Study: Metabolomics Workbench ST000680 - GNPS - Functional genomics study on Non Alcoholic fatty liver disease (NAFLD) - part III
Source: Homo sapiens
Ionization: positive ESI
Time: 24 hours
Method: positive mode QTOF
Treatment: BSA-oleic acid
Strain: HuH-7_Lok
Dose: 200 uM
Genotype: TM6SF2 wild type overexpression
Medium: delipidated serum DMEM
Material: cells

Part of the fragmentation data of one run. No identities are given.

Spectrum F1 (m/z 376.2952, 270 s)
376.296 ... 999
359.348 ... 11
359.318 ... 155
359.294 ... 13
359.255 ... 11
358.338 ... 22
341.333 ... 5
341.306 ... 249
341.258 ... 27
341.235 ... 16
316.004 ... 15
293.224 ... 15
267.272 ... 28
256.965 ... 90
123.085 ... 13
109.058 ... 6
107.076 ... 9
97.074 ... 9
95.085 ... 8
88.112 ... 11
71.089 ... 10
57.072 ... 11

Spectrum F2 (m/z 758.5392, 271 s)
758.546 ... 999
740.532 ... 193
700.503 ... 12
699.454 ... 22
698.495 ... 7
698.465 ... 5
617.533 ... 12
617.504 ... 58
599.502 ... 69
575.457 ... 14
421.334 ... 14
421.232 ... 6
360.332 ... 5
339.345 ... 5
339.285 ... 12
184.071 ... 121

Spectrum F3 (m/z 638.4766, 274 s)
621.311 ... 999
582.116 ... 41
441.289 ... 23
377.088 ... 42
301.141 ... 205

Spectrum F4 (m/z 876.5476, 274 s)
858.573 ... 178
845.469 ... 59
818.604 ... 58
818.569 ... 88
816.470 ... 139
716.469 ... 191
716.445 ... 107
605.534 ... 100
603.543 ... 330
603.512 ... 94
577.519 ... 999
506.369 ... 98
184.072 ... 212
59.062 ... 52

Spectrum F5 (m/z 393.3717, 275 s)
393.371 ... 283
376.335 ... 21
281.168 ... 181
280.167 ... 65
279.161 ... 30
169.038 ... 109
168.034 ... 148
167.035 ... 169
151.027 ... 557
150.026 ... 948
149.022 ... 999
123.035 ... 31
114.137 ... 38
109.101 ... 59
72.088 ... 22
71.086 ... 43
67.058 ... 23
57.072 ... 24

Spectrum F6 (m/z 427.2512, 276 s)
427.251 ... 999
341.136 ... 19
329.145 ... 29
247.064 ... 115
219.030 ... 16
194.998 ... 46
178.998 ... 217
164.983 ... 105
129.053 ... 36
105.031 ... 18
88.120 ... 7
88.111 ... 46
59.065 ... 5

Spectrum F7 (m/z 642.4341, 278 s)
642.442 ... 712
625.523 ... 84
625.410 ... 999
625.327 ... 472
624.302 ... 66
607.491 ... 22
582.247 ... 92
569.263 ... 35
512.197 ... 36
505.398 ... 26
505.347 ... 228
491.333 ... 29
487.343 ... 87
467.395 ... 25
385.322 ... 23
385.293 ... 144
239.234 ... 45
119.085 ... 140

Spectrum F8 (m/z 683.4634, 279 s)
643.297 ... 36
624.437 ... 182
623.317 ... 999
622.311 ... 156
621.326 ... 25
621.294 ... 25
567.256 ... 79
566.252 ... 42
511.196 ... 118
510.191 ... 56
500.448 ... 127
455.142 ... 23
454.128 ... 22
336.180 ... 31
335.180 ... 26

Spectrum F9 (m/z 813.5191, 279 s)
813.527 ... 999
810.955 ... 7
810.919 ... 13
796.554 ... 7
796.542 ... 17
795.555 ... 36
778.504 ... 13
757.482 ... 16
757.449 ... 50
757.420 ... 6
754.473 ... 19
643.298 ... 34
628.531 ... 49
595.362 ... 39
595.341 ... 22
595.318 ... 9
539.296 ... 11
539.285 ... 27
387.294 ... 9
377.183 ... 131
248.182 ... 7
219.176 ... 65
193.138 ... 8
185.074 ... 10
184.073 ... 61

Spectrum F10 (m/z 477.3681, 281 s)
436.371 ... 97
436.318 ... 97
417.161 ... 999
361.099 ... 353
335.185 ... 263
335.172 ... 293
305.040 ... 334
279.116 ... 393
271.204 ... 191
243.182 ... 54
241.059 ... 54
223.040 ... 52
215.144 ... 51
213.164 ... 51
86.070 ... 43
59.064 ... 159

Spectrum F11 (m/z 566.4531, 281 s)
566.453 ... 746
510.191 ... 999
509.189 ... 130
509.168 ... 59
454.158 ... 27
454.125 ... 201
453.124 ... 110
432.347 ... 31
414.328 ... 24
398.068 ... 30
397.062 ... 27
336.178 ... 68
335.178 ... 67
298.131 ... 25
297.118 ... 43
280.117 ... 88
279.112 ... 92
272.208 ... 67
271.203 ... 58
241.061 ... 22
224.058 ... 98
223.052 ... 211
216.147 ... 43
215.146 ... 40
184.072 ... 22
104.109 ... 21

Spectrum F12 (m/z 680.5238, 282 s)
680.523 ... 446
678.195 ... 58
622.319 ... 53
621.311 ... 999
565.248 ... 169
509.185 ... 224
453.121 ... 45
335.173 ... 43
271.206 ... 23
223.052 ... 26
184.072 ... 300
60.065 ... 46
59.063 ... 481

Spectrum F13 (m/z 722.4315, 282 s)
722.424 ... 999
621.308 ... 718
565.244 ... 44
509.185 ... 52
184.071 ... 18
102.128 ... 245
101.106 ... 23

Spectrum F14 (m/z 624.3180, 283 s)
624.321 ... 999
622.326 ... 6
568.259 ... 104
567.253 ... 43
512.196 ... 142
511.197 ... 84
510.198 ... 13
510.180 ... 7
456.134 ... 35
455.133 ... 28
454.126 ... 14
436.154 ... 6
338.196 ... 6
337.185 ... 23
336.180 ... 12
335.170 ... 6
281.121 ... 9
280.122 ... 14
279.115 ... 13
274.209 ... 6
273.210 ... 11
272.212 ... 14
226.055 ... 7
225.058 ... 14
224.054 ... 16
223.050 ... 12
216.145 ... 9
215.144 ... 6

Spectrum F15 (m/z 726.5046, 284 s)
726.507 ... 999
685.234 ... 83
669.208 ... 6
667.435 ... 6
644.295 ... 234
643.292 ... 23
625.325 ... 12
621.299 ... 14
585.490 ... 11
543.454 ... 8
341.319 ... 8
184.073 ... 147

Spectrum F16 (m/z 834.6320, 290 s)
834.627 ... 245
776.580 ... 999
184.074 ... 77

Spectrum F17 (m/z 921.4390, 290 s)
921.445 ... 722
643.292 ... 999
301.141 ... 166

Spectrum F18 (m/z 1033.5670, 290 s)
1033.566 ... 999
643.289 ... 689
413.267 ... 344

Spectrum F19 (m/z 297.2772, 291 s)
297.278 ... 423
280.162 ... 418
279.236 ... 21
265.252 ... 173
255.152 ... 24
247.242 ... 171
206.089 ... 272
205.085 ... 115
177.164 ... 23
163.147 ... 23
150.026 ... 980
149.132 ... 39
149.023 ... 999
135.115 ... 35
122.031 ... 29
121.100 ... 26
121.029 ... 41
97.102 ... 25
95.085 ... 26
69.072 ... 25

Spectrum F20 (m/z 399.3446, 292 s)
382.367 ... 393
382.331 ... 98
381.375 ... 655
381.345 ... 327
381.310 ... 999
369.252 ... 161
364.321 ... 128
338.970 ... 834
317.115 ... 910
299.167 ... 580
299.152 ... 174
279.053 ... 140
256.963 ... 484
255.196 ... 777
250.084 ... 133
245.193 ... 158
221.227 ... 100
209.141 ... 121
199.072 ... 509
175.015 ... 976
161.131 ... 149
129.052 ... 267
111.043 ... 106
101.059 ... 472
97.101 ... 116
88.110 ... 110
59.065 ... 490
55.057 ... 100

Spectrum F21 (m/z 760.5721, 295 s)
760.570 ... 999
758.148 ... 8
742.540 ... 95
702.509 ... 186
619.529 ... 92
601.514 ... 44
575.490 ... 7
330.279 ... 6
184.073 ... 123

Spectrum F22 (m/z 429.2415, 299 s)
429.239 ... 999
412.329 ... 28
383.328 ... 135
191.173 ... 38
165.090 ... 44
59.061 ... 60

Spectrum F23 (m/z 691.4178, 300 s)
691.418 ... 371
413.266 ... 999
301.140 ... 303
185.078 ... 55
184.072 ... 309

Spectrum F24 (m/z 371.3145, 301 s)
354.385 ... 219
354.368 ... 475
354.346 ... 365
259.195 ... 188
259.180 ... 437
241.172 ... 663
147.070 ... 94
147.059 ... 141
129.053 ... 999
101.060 ... 39
59.061 ... 785

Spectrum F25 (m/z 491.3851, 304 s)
491.386 ... 999
474.328 ... 51
473.364 ... 21
101.107 ... 215
59.064 ... 295

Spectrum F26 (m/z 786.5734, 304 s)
768.549 ... 57
728.522 ... 999
184.072 ... 197

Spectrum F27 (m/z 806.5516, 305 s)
806.555 ... 999
789.525 ... 10
788.550 ... 40
788.497 ... 17
748.595 ... 11
748.558 ... 110
747.507 ... 10
724.502 ... 16
697.520 ... 7
692.458 ... 10
676.467 ... 12
676.441 ... 17
675.542 ... 34
674.434 ... 7
664.428 ... 10
648.453 ... 6
648.419 ... 23
647.491 ... 15
647.455 ... 25
623.511 ... 7
619.428 ... 7
576.366 ... 7
563.358 ... 18
535.320 ... 12
339.283 ... 7
222.085 ... 8
219.176 ... 9
184.073 ... 133

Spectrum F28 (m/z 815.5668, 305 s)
815.566 ... 999
798.574 ... 15
798.537 ... 53
797.608 ... 19
797.561 ... 83
797.492 ... 17
781.565 ... 63
780.568 ... 11
780.525 ... 18
779.532 ... 18
779.500 ... 13
755.465 ... 26
728.529 ... 108
728.490 ... 17
718.573 ... 12
698.533 ... 10
683.559 ... 17
658.394 ... 21
630.557 ... 14
538.512 ... 15
390.309 ... 11
364.294 ... 70
363.287 ... 79
361.276 ... 10
340.301 ... 12
338.279 ... 55
337.281 ... 24
184.074 ... 106

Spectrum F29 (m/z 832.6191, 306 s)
774.565 ... 999
773.484 ... 22
756.562 ... 90
750.518 ... 45
647.507 ... 108
184.072 ... 135

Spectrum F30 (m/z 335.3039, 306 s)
289.258 ... 999
271.253 ... 199
271.236 ... 543
261.255 ... 234
247.241 ... 114
205.197 ... 139
193.198 ... 202
183.136 ... 131
177.127 ... 193
173.128 ... 159
163.114 ... 333
159.114 ... 137
149.096 ... 89
149.025 ... 103
145.099 ... 146
145.093 ... 87
135.120 ... 211
133.100 ... 112
131.086 ... 249
121.103 ... 260
119.087 ... 238
109.106 ... 114
107.087 ... 138
95.089 ... 307
93.066 ... 163
91.058 ... 92
81.072 ... 193
77.041 ... 106

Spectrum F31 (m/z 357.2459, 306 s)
348.251 ... 93
340.357 ... 999
339.281 ... 54
236.238 ... 42
162.946 ... 112

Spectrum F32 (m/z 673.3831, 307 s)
531.438 ... 309
184.074 ... 999
59.066 ... 309

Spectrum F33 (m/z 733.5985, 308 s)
675.543 ... 999
455.312 ... 31
184.074 ... 260

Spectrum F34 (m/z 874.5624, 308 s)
857.592 ... 85
857.555 ... 281
857.526 ... 167
857.498 ... 136
856.574 ... 51
839.578 ... 50
839.536 ... 160
839.511 ... 92
816.643 ... 83
816.618 ... 50
816.563 ... 245
814.540 ... 66
700.497 ... 46
700.477 ... 90
666.389 ... 194
620.388 ... 327
603.552 ... 195
603.520 ... 100
601.511 ... 71
577.503 ... 70
575.505 ... 492
518.173 ... 51
518.152 ... 141
517.425 ... 53
385.274 ... 999
382.186 ... 45
375.290 ... 963
184.072 ... 178

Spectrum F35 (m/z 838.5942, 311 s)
821.535 ... 364
803.523 ... 130
785.510 ... 21
649.521 ... 39
385.275 ... 738
339.290 ... 999

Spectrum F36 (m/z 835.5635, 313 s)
835.567 ... 758
818.502 ... 25
817.614 ... 22
817.591 ... 40
777.583 ... 999
776.585 ... 71
776.549 ... 23
775.491 ... 58
723.544 ... 29
688.410 ... 25
650.534 ... 24
582.362 ... 28
575.522 ... 25
575.496 ... 49
523.364 ... 21
493.478 ... 53
492.482 ... 38
364.191 ... 65
308.121 ... 29
219.172 ... 53
184.074 ... 72

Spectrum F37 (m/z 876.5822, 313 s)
876.575 ... 501
859.537 ... 197
603.540 ... 27
599.505 ... 999
577.518 ... 49
385.275 ... 77
377.304 ... 88
311.257 ... 26

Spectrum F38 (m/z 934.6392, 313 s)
934.643 ... 999
931.647 ... 5
917.587 ... 10
899.591 ... 5
874.481 ... 13
861.544 ... 33
843.573 ... 6
843.550 ... 12
805.488 ... 50
805.457 ... 8
787.490 ... 6
787.452 ... 10
749.424 ... 187
731.418 ... 114
693.363 ... 117
675.345 ... 57
639.428 ... 22
637.306 ... 81
619.295 ... 35
583.371 ... 19
581.267 ... 10
581.236 ... 39
563.229 ... 37
527.299 ... 91
471.235 ... 59
415.176 ... 47
219.170 ... 6

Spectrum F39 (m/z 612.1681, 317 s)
612.163 ... 612
595.134 ... 522
487.072 ... 26
373.060 ... 69
371.102 ... 23
355.070 ... 999
299.069 ... 247
297.082 ... 956
281.050 ... 921
267.000 ... 136
265.026 ... 87
223.060 ... 332
207.028 ... 137

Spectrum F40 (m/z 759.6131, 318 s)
701.561 ... 999
699.563 ... 24
699.530 ... 36
600.512 ... 32
574.504 ... 36
364.292 ... 49
363.291 ... 36
184.074 ... 210

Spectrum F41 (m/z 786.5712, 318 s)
786.574 ... 999
768.553 ... 31
728.524 ... 968
645.545 ... 90
627.535 ... 29
601.505 ... 43
184.073 ... 193

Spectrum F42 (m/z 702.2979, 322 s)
699.544 ... 140
677.571 ... 40
640.467 ... 31
185.076 ... 128
184.073 ... 999
124.999 ... 21

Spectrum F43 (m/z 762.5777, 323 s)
762.574 ... 305
704.524 ... 999
577.510 ... 28
184.073 ... 139

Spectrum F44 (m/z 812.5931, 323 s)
812.583 ... 887
794.556 ... 34
754.540 ... 999
627.526 ... 118
626.527 ... 35
625.519 ... 22
623.505 ... 101
184.074 ... 170

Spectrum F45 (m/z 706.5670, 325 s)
704.275 ... 43
186.078 ... 163
185.076 ... 360
184.073 ... 999
124.999 ... 29

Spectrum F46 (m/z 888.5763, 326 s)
888.583 ... 999
871.613 ... 33
871.540 ... 442
871.490 ... 26
853.562 ... 67
853.532 ... 108
835.537 ... 71
830.629 ... 39
830.567 ... 244
829.547 ... 19
828.486 ... 35
705.533 ... 28
704.523 ... 76
699.524 ... 31
628.518 ... 47
627.523 ... 26
626.532 ... 19
389.305 ... 915
387.290 ... 275
385.274 ... 802
311.237 ... 24
184.073 ... 29

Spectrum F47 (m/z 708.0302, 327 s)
708.029 ... 318
705.511 ... 47
704.526 ... 968
693.531 ... 36
692.509 ... 41
690.566 ... 31
689.564 ... 629
667.436 ... 67
667.409 ... 48
652.469 ... 261
543.442 ... 67
528.477 ... 96
521.459 ... 33
336.327 ... 29
187.081 ... 49
186.078 ... 260
185.075 ... 307
184.073 ... 999
125.002 ... 28

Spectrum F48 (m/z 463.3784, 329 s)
463.374 ... 999
445.371 ... 430
445.355 ... 105
430.096 ... 42
427.351 ... 179
417.370 ... 167
403.345 ... 205
399.365 ... 82
338.340 ... 56
289.281 ... 52
193.093 ... 35
193.079 ... 28
177.089 ... 183
165.086 ... 188
149.095 ... 12
147.076 ... 49
137.099 ... 30
137.061 ... 24
107.086 ... 16

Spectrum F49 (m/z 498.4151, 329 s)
498.416 ... 465
481.399 ... 30
463.382 ... 999
372.985 ... 55
372.958 ... 21
211.096 ... 310
193.087 ... 206
165.090 ... 616
137.094 ... 55

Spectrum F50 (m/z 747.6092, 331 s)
730.581 ... 22
730.540 ... 130
729.577 ... 37
718.552 ... 21
689.557 ... 999
575.504 ... 270
339.293 ... 23
184.073 ... 401

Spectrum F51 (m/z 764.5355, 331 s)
764.547 ... 878
752.527 ... 33
747.518 ... 105
706.531 ... 159
705.529 ... 28
623.496 ... 42
581.453 ... 32
575.504 ... 999
184.073 ... 61
